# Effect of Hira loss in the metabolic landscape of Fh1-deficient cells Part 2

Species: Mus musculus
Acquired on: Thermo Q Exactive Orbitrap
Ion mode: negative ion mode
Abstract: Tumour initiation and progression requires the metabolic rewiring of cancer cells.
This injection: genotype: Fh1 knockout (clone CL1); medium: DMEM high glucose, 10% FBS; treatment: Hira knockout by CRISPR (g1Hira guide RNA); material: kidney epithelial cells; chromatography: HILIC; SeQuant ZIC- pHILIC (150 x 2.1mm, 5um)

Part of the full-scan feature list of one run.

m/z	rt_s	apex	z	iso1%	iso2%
78.959	955	2.7e5	-	-	-
102.064	958	3.7e5	-	-	-
117.019	960	9.3e5	-	-	-
84.009	960	5.8e5	-	-	-
111.009	962	2.6e5	-	-	-
336.888	962	1.4e5	-	-	-
80.917	962	1.4e5	-	-	-
102.056	963	2.7e5	-	-	-
314.906	964	1.8e5	-	-	-
85.030	965	5.1e5	-	-	-
89.025	968	1.2e6	-	-	-
100.986	973	3.5e5	-	-	-
85.030	974	4.6e5	-	-	-
136.950	974	1.1e5	-	-	-
73.030	977	5.3e5	-	-	-
117.019	978	9.1e5	-	-	-
87.009	978	4.9e5	-	-	-
78.959	978	2.6e5	-	-	-
131.035	978	1.9e5	-	-	-
84.009	980	5.6e5	-	-	-
101.024	981	4.6e5	-	-	-
93.001	981	1.9e5	-	-	-
89.025	982	1.1e6	-	-	-
238.911	982	1.6e5	-	-	-
94.981	983	8.0e5	-	-	-
220.900	983	1.2e5	-	-	-
99.926	985	1.5e5	-	-	-
73.030	986	5.6e5	1	5	-
156.949	986	1.0e5	-	-	-
118.051	989	2.9e5	-	-	-
136.962	989	1.0e5	-	-	-
90.971	990	2.5e5	-	-	-
89.025	992	1.1e6	-	-	-
84.009	994	5.3e5	-	-	-
143.916	994	4.9e5	-	-	-
101.024	994	4.4e5	-	-	-
115.040	994	4.4e5	-	-	-
80.965	995	2.7e5	-	-	-
78.959	995	2.3e5	-	-	-
192.920	996	1.0e5	-	-	-
85.030	998	4.4e5	-	-	-
286.013	998	1.2e5	-	-	-
87.009	1001	4.5e5	-	-	-
84.009	1003	5.3e5	-	-	-
176.942	1004	1.2e5	-	-	-
143.916	1008	5.2e5	-	-	-
123.946	1008	2.2e5	-	-	-
117.929	1008	1.9e5	-	-	-
105.936	1008	1.5e5	-	-	-
134.895	1008	1.1e5	-	-	-
99.926	1009	1.9e5	-	-	-
85.030	1010	4.7e5	-	-	-
87.009	1010	4.6e5	-	-	-
78.959	1013	2.0e5	-	-	-
116.929	1014	7.3e5	-	-	-
167.058	1017	1.2e5	-	-	-
78.959	1021	2.0e5	-	-	-
98.025	1022	7.8e5	-	-	-
89.025	1026	1.2e6	-	-	-
140.919	1026	1.2e5	-	-	-
78.959	1027	1.8e5	-	-	-
118.051	1028	2.4e5	-	-	-
84.009	1030	5.1e5	-	-	-
85.030	1031	4.5e5	-	-	-
101.024	1031	3.9e5	1	9	-
102.064	1035	3.7e5	-	-	-
206.047	1035	1.1e5	-	-	-
116.929	1038	6.5e5	-	-	-
84.009	1038	5.9e5	-	-	-
143.916	1038	3.2e5	-	-	-
99.926	1038	1.6e5	-	-	-
73.030	1040	5.4e5	-	-	-
101.024	1041	4.4e5	-	-	-
84.009	1044	5.3e5	-	-	-
100.986	1044	5.3e5	-	-	-
102.064	1044	4.0e5	-	-	-
90.971	1045	2.7e5	-	-	-
106.041	1045	9.9e4	-	-	-
94.993	1046	5.5e5	-	-	-
87.009	1046	4.8e5	-	-	-
260.892	1046	1.7e5	-	-	-
156.943	1046	1.2e5	-	-	-
120.972	1046	1.2e5	-	-	-
78.959	1047	1.8e5	-	-	-
102.056	1049	2.9e5	-	-	-
142.917	1049	1.2e5	-	-	-
300.885	1050	1.1e5	-	-	-
224.916	1051	4.5e5	-	-	-
102.064	1051	4.1e5	-	-	-
158.944	1051	3.4e5	-	-	-
89.025	1053	1.1e6	-	-	-
116.929	1053	1.0e6	-	-	-
94.981	1053	8.5e5	-	-	-
143.916	1053	6.1e5	-	-	-
118.051	1053	3.4e5	-	-	-
264.908	1053	3.4e5	-	-	-
134.061	1053	2.1e5	-	-	-
99.926	1053	1.9e5	-	-	-
103.015	1053	1.3e5	-	-	-
370.873	1054	2.9e5	-	-	-
436.845	1054	2.9e5	-	-	-
330.881	1054	2.5e5	-	-	-
78.919	1054	1.6e5	-	-	-
146.966	1054	1.1e5	-	-	-
394.852	1054	1.1e5	-	-	-
304.901	1054	1.0e5	-	-	-
80.965	1055	2.7e5	-	-	-
376.865	1055	2.0e5	-	-	-
396.861	1055	1.6e5	-	-	-
564.791	1055	1.5e5	-	-	-
588.794	1055	1.4e5	-	-	-
449.844	1055	1.1e5	-	-	-
121.030	1058	1.0e6	-	-	-
140.966	1058	1.0e5	-	-	-
200.958	1059	1.3e5	-	-	-
222.915	1059	1.0e5	-	-	-
266.929	1060	1.5e5	-	-	-
199.956	1061	3.1e5	-	-	-
81.015	1061	2.6e5	-	-	-
182.923	1063	3.7e5	-	-	-
248.895	1063	3.0e5	-	-	-
138.999	1063	3.0e5	-	-	-
213.971	1063	2.7e5	-	-	-
288.888	1063	2.6e5	-	-	-
311.939	1063	2.2e5	-	-	-
180.926	1064	8.1e5	-	-	-
246.898	1064	7.4e5	-	-	-
168.973	1064	6.4e5	-	-	-
253.927	1064	4.5e5	-	-	-
392.856	1064	4.1e5	-	-	-
74.962	1064	1.6e5	-	-	-
140.934	1064	1.5e5	-	-	-
162.953	1065	1.3e6	-	-	-
150.962	1065	1.2e6	-	-	-
182.989	1065	1.1e6	-	-	-
122.963	1065	3.7e5	-	-	-
716.790	1066	1.1e6	-	-	-
485.855	1066	1.1e6	-	-	-
789.405	1066	1.1e6	3	76	-
495.843	1066	1.1e6	-	-	-
168.962	1066	9.6e5	-	-	-
228.943	1066	8.2e5	-	-	-
355.902	1066	8.0e5	-	-	-
352.863	1066	5.7e5	-	-	-
257.922	1066	5.3e5	-	-	-
652.817	1066	4.9e5	-	-	-
162.904	1066	3.7e5	-	-	-
124.983	1066	2.0e5	-	-	-
271.946	1066	1.9e5	-	-	-
228.943	1068	1.2e6	-	-	-
162.967	1068	1.1e6	-	-	-
101.989	1068	1.1e6	-	-	-
400.896	1068	1.1e6	-	-	-
655.291	1068	9.8e5	-	-	-
294.921	1068	9.6e5	-	-	-
297.915	1068	8.5e5	-	-	-
334.918	1068	7.7e5	-	-	-
303.910	1068	6.4e5	-	-	-
188.949	1068	6.3e5	-	-	-
84.009	1068	6.3e5	-	-	-
100.989	1068	5.9e5	-	-	-
359.893	1068	4.9e5	-	-	-
825.394	1068	4.8e5	-	-	-
166.965	1068	4.4e5	-	-	-
803.070	1068	4.3e5	-	-	-
814.238	1068	3.0e5	-	-	-
91.639	1068	2.9e5	-	-	-
100.996	1068	2.0e5	-	-	-
228.837	1068	1.9e5	-	-	-
593.809	1068	1.6e5	-	-	-
71.983	1068	1.5e5	-	-	-
167.961	1069	1.3e6	-	-	-
860.049	1069	1.3e6	-	-	-
792.243	1069	1.0e6	2	63	-
313.918	1069	8.0e5	-	-	-
822.754	1069	7.8e5	-	-	-
183.984	1069	7.7e5	-	-	-
286.891	1069	6.3e5	-	-	-
690.277	1069	5.8e5	-	-	-
758.782	1069	5.8e5	-	-	-
754.415	1069	5.6e5	-	-	-
180.961	1069	5.0e5	-	-	-
898.208	1069	4.7e5	-	-	-
774.750	1069	4.3e5	-	-	-
85.986	1069	4.3e5	-	-	-
334.923	1069	4.1e5	-	-	-
162.981	1069	4.1e5	-	-	-
100.220	1069	3.9e5	-	-	-
228.968	1069	3.7e5	-	-	-
400.951	1069	3.5e5	-	-	-
732.430	1069	3.4e5	-	-	-
646.792	1069	3.3e5	-	-	-
79.866	1069	2.5e5	-	-	-
602.309	1069	2.2e5	-	-	-
682.126	1069	2.0e5	-	-	-
595.818	1069	1.9e5	-	-	-
294.957	1069	1.7e5	-	-	-
683.441	1070	1.3e6	-	-	-
522.864	1070	1.3e6	-	-	-
767.415	1070	1.2e6	-	-	-
99.007	1070	1.2e6	-	-	-
250.940	1070	1.2e6	-	-	-
580.312	1070	1.1e6	2	71	-
769.772	1070	8.5e5	-	-	-
555.826	1070	8.5e5	-	-	-
271.938	1070	7.7e5	-	-	-
381.881	1070	7.5e5	-	-	-
710.116	1070	6.7e5	-	-	-
702.793	1070	6.6e5	-	-	-
420.865	1070	5.7e5	-	-	-
146.980	1070	5.1e5	-	-	-
109.986	1070	4.8e5	-	-	-
644.300	1070	4.4e5	-	-	-
858.724	1070	3.4e5	-	-	-
187.955	1070	3.2e5	-	-	-
886.729	1070	2.2e5	-	-	-
231.943	1070	1.8e5	-	-	-
151.958	1070	1.7e5	-	-	-
139.994	1070	1.6e5	-	-	-
323.905	1070	1.6e5	-	-	-
290.933	1070	1.3e5	-	-	-
621.816	1071	1.3e6	-	-	-
864.717	1071	1.2e6	-	-	-
537.833	1071	1.1e6	-	-	-
754.083	1071	1.1e6	-	-	-
588.836	1071	1.0e6	-	-	-
732.094	1071	8.6e5	-	-	-
84.991	1071	8.6e5	-	-	-
873.381	1071	8.0e5	-	-	-
811.764	1071	7.7e5	-	-	-
878.210	1071	7.5e5	2	81	-
293.920	1071	6.8e5	-	-	-
383.890	1071	6.8e5	-	-	-
205.966	1071	6.7e5	-	-	-
211.953	1071	6.1e5	-	-	-
527.330	1071	6.0e5	-	-	-
191.950	1071	5.9e5	-	-	-
789.780	1071	5.8e5	-	-	-
752.764	1071	4.9e5	-	-	-
694.807	1071	4.7e5	-	-	-
838.393	1071	4.6e5	-	-	-
480.854	1071	4.6e5	-	-	-
747.790	1071	4.3e5	-	-	-
354.926	1071	4.3e5	-	-	-
750.263	1071	4.2e5	-	-	-
683.774	1071	4.1e5	-	-	-
91.641	1071	3.9e5	-	-	-
600.816	1071	3.9e5	-	-	-
220.919	1071	3.8e5	-	-	-
689.452	1071	3.8e5	-	-	-
860.381	1071	3.7e5	-	-	-
657.290	1071	3.7e5	-	-	-
188.914	1071	1.8e5	-	-	-
225.969	1071	1.5e5	-	-	-
739.260	1073	1.1e6	2	86	-
190.944	1073	1.1e6	-	-	-
727.779	1073	1.1e6	-	-	-
895.371	1073	1.0e6	-	-	-
431.869	1073	1.0e6	-	-	-
165.973	1073	9.9e5	-	-	-
454.353	1073	9.1e5	2	36	-
845.226	1073	8.3e5	2	62	-
808.757	1073	7.3e5	-	-	-
142.996	1073	6.9e5	-	-	-
363.887	1073	6.1e5	-	-	-
788.089	1073	5.6e5	-	-	-
124.972	1073	5.5e5	-	-	-
708.274	1073	4.7e5	-	-	-
767.753	1073	4.1e5	-	-	-
83.726	1073	3.4e5	-	-	-
161.976	1073	2.2e5	-	-	-
761.757	1073	1.6e5	-	-	-
772.246	1074	1.3e6	-	-	-
855.728	1074	1.2e6	-	-	-
162.953	1074	1.2e6	-	-	-
388.888	1074	1.1e6	-	-	-
400.847	1074	1.1e6	-	-	-
833.745	1074	1.1e6	-	-	-
663.808	1074	9.4e5	-	-	-
273.926	1074	7.0e5	-	-	-
800.771	1074	6.6e5	-	-	-
128.981	1074	6.3e5	-	-	-
610.825	1074	4.9e5	-	-	-
620.814	1074	4.6e5	-	-	-
743.258	1074	4.6e5	-	-	-
122.963	1074	4.4e5	-	-	-
162.940	1074	4.3e5	-	-	-
311.931	1074	4.3e5	-	-	-
637.295	1074	4.3e5	-	-	-
567.831	1074	4.2e5	-	-	-
760.096	1074	4.2e5	-	-	-
344.901	1074	3.9e5	-	-	-
873.714	1074	3.7e5	-	-	-
244.963	1074	3.6e5	-	-	-
73.728	1074	2.6e5	-	-	-
227.948	1074	1.7e5	-	-	-
838.059	1075	1.2e6	-	-	-
100.002	1075	9.4e5	-	-	-
334.880	1075	9.1e5	-	-	-
462.869	1075	8.5e5	-	-	-
82.974	1075	8.2e5	-	-	-
162.966	1075	7.8e5	-	-	-
270.929	1075	6.8e5	-	-	-
486.856	1075	5.6e5	-	-	-
473.861	1075	5.3e5	-	-	-
574.821	1075	5.3e5	-	-	-
823.410	1075	5.3e5	-	-	-
314.919	1075	4.8e5	-	-	-
865.726	1075	3.7e5	-	-	-
399.884	1075	3.5e5	-	-	-
699.774	1075	3.2e5	-	-	-
257.930	1075	1.1e5	-	-	-
568.834	1076	1.3e6	-	-	-
102.990	1076	8.7e5	-	-	-
208.954	1076	4.1e5	-	-	-
710.272	1076	4.0e5	-	-	-
230.948	1076	3.9e5	-	-	-
185.976	1076	3.5e5	-	-	-
274.926	1076	3.2e5	-	-	-
400.790	1076	3.2e5	-	-	-
717.444	1076	1.7e5	-	-	-
229.025	1076	1.5e5	-	-	-
188.948	1078	5.5e5	-	-	-
724.775	1078	4.6e5	-	-	-
162.970	1078	3.8e5	-	-	-
315.402	1078	3.6e5	-	-	-
726.750	1079	1.3e6	-	-	-
116.960	1079	1.0e6	-	-	-
228.944	1079	9.3e5	-	-	-
123.971	1079	6.5e5	-	-	-
356.376	1079	4.7e5	-	-	-
852.715	1079	3.9e5	-	-	-
673.767	1080	1.3e6	-	-	-
779.731	1080	1.0e6	-	-	-
461.838	1080	9.9e5	-	-	-
693.761	1080	9.7e5	-	-	-
640.780	1080	9.4e5	-	-	-
799.728	1080	8.4e5	-	-	-
587.798	1080	8.2e5	-	-	-
746.744	1080	7.9e5	-	-	-
409.357	1080	7.2e5	-	-	-
832.715	1080	7.2e5	-	-	-
662.775	1080	5.0e5	-	-	-
100.989	1080	4.3e5	-	-	-
397.864	1080	4.0e5	-	-	-
219.170	1080	1.3e5	-	-	-
668.765	1081	1.3e6	-	-	-
469.824	1081	9.3e5	-	-	-
606.789	1081	7.3e5	-	-	-
465.836	1081	5.6e5	-	-	-
774.729	1081	3.8e5	-	-	-
376.371	1081	3.5e5	-	-	-
505.828	1081	2.2e5	-	-	-
872.649	1083	1.0e6	-	-	-
359.871	1083	9.4e5	-	-	-
286.917	1083	9.4e5	-	-	-
326.909	1083	8.3e5	-	-	-
684.738	1083	7.8e5	-	-	-
636.759	1083	7.3e5	-	-	-
575.789	1083	6.9e5	-	-	-
392.881	1083	6.0e5	-	-	-
432.874	1083	4.9e5	-	-	-
82.974	1083	4.4e5	-	-	-
417.345	1083	4.3e5	-	-	-
874.646	1083	3.5e5	-	-	-
100.982	1083	3.4e5	-	-	-
405.851	1083	3.0e5	-	-	-
766.684	1084	1.3e6	-	-	-
266.914	1084	1.2e6	-	-	-
293.899	1084	1.1e6	-	-	-
284.899	1084	1.0e6	-	-	-
328.889	1084	8.8e5	-	-	-
622.764	1084	8.7e5	-	-	-
391.844	1084	8.3e5	-	-	-
302.891	1084	7.4e5	-	-	-
888.622	1084	7.3e5	-	-	-
477.812	1084	7.2e5	-	-	-
474.807	1084	7.1e5	-	-	-
472.833	1084	6.0e5	-	-	-
312.894	1084	5.6e5	-	-	-
700.711	1084	5.5e5	-	-	-
378.866	1084	4.6e5	-	-	-
253.906	1084	4.4e5	-	-	-
580.773	1084	3.5e5	-	-	-
514.819	1084	2.1e5	-	-	-
180.932	1085	1.3e6	-	-	-
676.694	1085	9.0e5	-	-	-
379.834	1085	8.9e5	-	-	-
782.658	1085	7.9e5	-	-	-
638.738	1085	7.7e5	-	-	-
375.845	1085	7.5e5	-	-	-
187.934	1085	7.2e5	-	-	-
309.873	1085	6.7e5	-	-	-
272.901	1085	6.7e5	-	-	-
490.781	1085	6.0e5	-	-	-
220.945	1085	5.8e5	-	-	-
206.929	1085	5.3e5	-	-	-
616.755	1085	5.0e5	-	-	-
494.817	1085	4.7e5	-	-	-
342.883	1085	4.5e5	-	-	-
